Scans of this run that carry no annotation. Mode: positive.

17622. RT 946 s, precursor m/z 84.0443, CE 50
M/Z,int
56.049,999
84.044,690

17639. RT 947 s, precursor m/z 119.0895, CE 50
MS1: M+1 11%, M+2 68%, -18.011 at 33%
M/Z,int
73.084,999
60.888,780
60.170,734

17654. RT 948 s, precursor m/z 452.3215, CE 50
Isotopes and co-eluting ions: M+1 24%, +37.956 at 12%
M/Z,int
228.420,999
92.219,407
94.828,405
94.820,392
91.659,390
67.351,373
122.408,369
89.908,351
61.317,349
69.450,346

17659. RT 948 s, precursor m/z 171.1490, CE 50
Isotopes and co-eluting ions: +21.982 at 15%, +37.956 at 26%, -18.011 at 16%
M/Z,int
72.044,999
71.065,874
46.065,823
76.006,751
55.054,745
171.152,745
166.974,705
79.022,649

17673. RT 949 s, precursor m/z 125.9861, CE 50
M/Z,int
68.958,999
85.402,990
52.453,985
68.577,861
44.549,841
42.545,826

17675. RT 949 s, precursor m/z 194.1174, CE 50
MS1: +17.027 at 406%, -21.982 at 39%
M/Z,int
135.045,999
107.050,603
95.171,474
50.435,428
56.680,421
104.983,402
95.792,386
78.582,378

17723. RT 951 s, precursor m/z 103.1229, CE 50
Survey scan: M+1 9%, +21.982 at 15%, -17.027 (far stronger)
M/Z,int
86.096,999

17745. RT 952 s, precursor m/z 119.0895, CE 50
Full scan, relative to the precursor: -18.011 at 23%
M/Z,int
73.084,999
89.320,803
90.531,750

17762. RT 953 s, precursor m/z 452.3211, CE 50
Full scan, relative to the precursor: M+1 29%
M/Z,int
228.409,999
113.830,407
59.992,370
107.594,353

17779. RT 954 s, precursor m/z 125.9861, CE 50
M/Z,int
84.960,999
70.065,912
57.890,559
49.049,510

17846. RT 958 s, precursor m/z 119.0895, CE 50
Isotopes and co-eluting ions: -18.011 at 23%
M/Z,int
73.084,999
107.113,748
80.052,688
83.905,654
108.012,609

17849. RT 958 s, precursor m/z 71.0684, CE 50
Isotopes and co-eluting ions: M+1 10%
M/Z,int
71.068,999

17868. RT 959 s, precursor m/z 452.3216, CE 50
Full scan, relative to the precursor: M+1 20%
M/Z,int
228.403,999
228.433,756
73.107,375
344.135,355
78.296,344
103.442,339

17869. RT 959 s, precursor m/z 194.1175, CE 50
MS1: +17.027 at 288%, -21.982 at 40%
M/Z,int
135.044,999
194.119,642
57.338,599
54.007,585
138.383,568
98.399,558
44.370,488

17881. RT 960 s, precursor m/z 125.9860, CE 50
M/Z,int
70.065,999
98.060,918
84.960,739
48.904,638

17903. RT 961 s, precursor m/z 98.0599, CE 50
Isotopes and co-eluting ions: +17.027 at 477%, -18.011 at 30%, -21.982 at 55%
M/Z,int
70.065,999
98.060,470

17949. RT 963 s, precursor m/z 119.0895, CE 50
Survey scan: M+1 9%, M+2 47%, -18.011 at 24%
M/Z,int
73.084,999
72.081,712
103.055,709
43.976,639
68.947,552
78.895,543

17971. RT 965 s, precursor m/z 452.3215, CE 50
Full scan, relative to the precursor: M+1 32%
M/Z,int
228.427,999
130.761,492
76.131,403
125.049,396

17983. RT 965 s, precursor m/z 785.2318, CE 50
M/Z,int
228.411,999
191.812,574
385.334,570
88.734,540
284.616,538
375.526,511
98.720,497

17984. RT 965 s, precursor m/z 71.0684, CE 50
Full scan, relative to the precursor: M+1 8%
M/Z,int
71.068,999
53.290,68

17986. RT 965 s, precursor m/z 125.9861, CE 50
M/Z,int
84.959,999
88.069,602
88.926,550

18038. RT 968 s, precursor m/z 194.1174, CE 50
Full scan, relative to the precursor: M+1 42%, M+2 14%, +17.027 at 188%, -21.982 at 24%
M/Z,int
135.044,999
58.065,512
62.757,468
100.074,458
116.325,436
87.560,435
95.210,397
102.801,387

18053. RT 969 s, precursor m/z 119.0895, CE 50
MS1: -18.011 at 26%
M/Z,int
73.084,999
42.400,597
73.537,595
48.722,587
95.478,575
53.240,569
85.288,566
46.392,547
40.006,534

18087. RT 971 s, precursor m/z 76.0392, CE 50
M/Z,int
59.068,999

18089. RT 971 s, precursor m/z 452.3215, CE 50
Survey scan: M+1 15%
M/Z,int
228.419,999
76.376,348
86.131,343
83.440,335
111.844,309

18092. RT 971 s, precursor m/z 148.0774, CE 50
M/Z,int
84.044,999
45.623,737
47.990,704
58.909,651
86.469,626

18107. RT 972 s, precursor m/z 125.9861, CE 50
M/Z,int
116.021,999
57.215,839
120.983,782

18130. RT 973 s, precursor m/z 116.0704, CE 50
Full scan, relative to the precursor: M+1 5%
M/Z,int
70.065,999
116.071,196

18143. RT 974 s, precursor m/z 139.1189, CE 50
M/Z,int
139.123,999
70.065,856
43.950,719
92.110,686

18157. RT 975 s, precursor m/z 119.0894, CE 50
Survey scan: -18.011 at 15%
M/Z,int
73.084,999
68.913,525
103.055,486
63.086,452

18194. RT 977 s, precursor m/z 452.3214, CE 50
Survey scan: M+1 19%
M/Z,int
228.427,999
285.623,200
127.241,194
121.600,180
244.750,175
100.040,171
129.730,161
89.714,151

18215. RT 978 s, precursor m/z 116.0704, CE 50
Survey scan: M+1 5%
M/Z,int
70.065,999
116.071,192

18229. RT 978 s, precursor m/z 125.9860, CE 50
M/Z,int
84.960,999
77.998,851

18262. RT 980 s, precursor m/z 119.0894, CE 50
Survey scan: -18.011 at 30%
M/Z,int
74.602,999
103.053,992
86.177,986
92.991,900
41.123,819
55.729,794
94.843,783

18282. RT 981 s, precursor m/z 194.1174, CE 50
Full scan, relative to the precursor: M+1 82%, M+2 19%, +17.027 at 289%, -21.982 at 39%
M/Z,int
135.045,999
58.065,567
47.392,521
94.436,486

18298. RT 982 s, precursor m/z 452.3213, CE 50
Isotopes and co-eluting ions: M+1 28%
M/Z,int
66.071,999
194.005,908
61.997,906
277.225,889
67.013,859

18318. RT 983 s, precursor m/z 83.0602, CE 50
M/Z,int
83.060,999
42.034,117

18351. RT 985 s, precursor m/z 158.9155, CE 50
M/Z,int
44.069,999
53.774,982
138.293,927
154.071,921

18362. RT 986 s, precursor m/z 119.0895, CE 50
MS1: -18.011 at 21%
M/Z,int
73.084,999
46.043,512
48.953,511

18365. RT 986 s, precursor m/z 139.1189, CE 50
M/Z,int
70.065,999
68.007,871
41.049,828

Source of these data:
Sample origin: Escherichia coli
MS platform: Thermo Orbitrap Exploris 240
Material: culture supernatant
Dose: 4x MIC
Strain: clinical isolate
Time: 4 h
Data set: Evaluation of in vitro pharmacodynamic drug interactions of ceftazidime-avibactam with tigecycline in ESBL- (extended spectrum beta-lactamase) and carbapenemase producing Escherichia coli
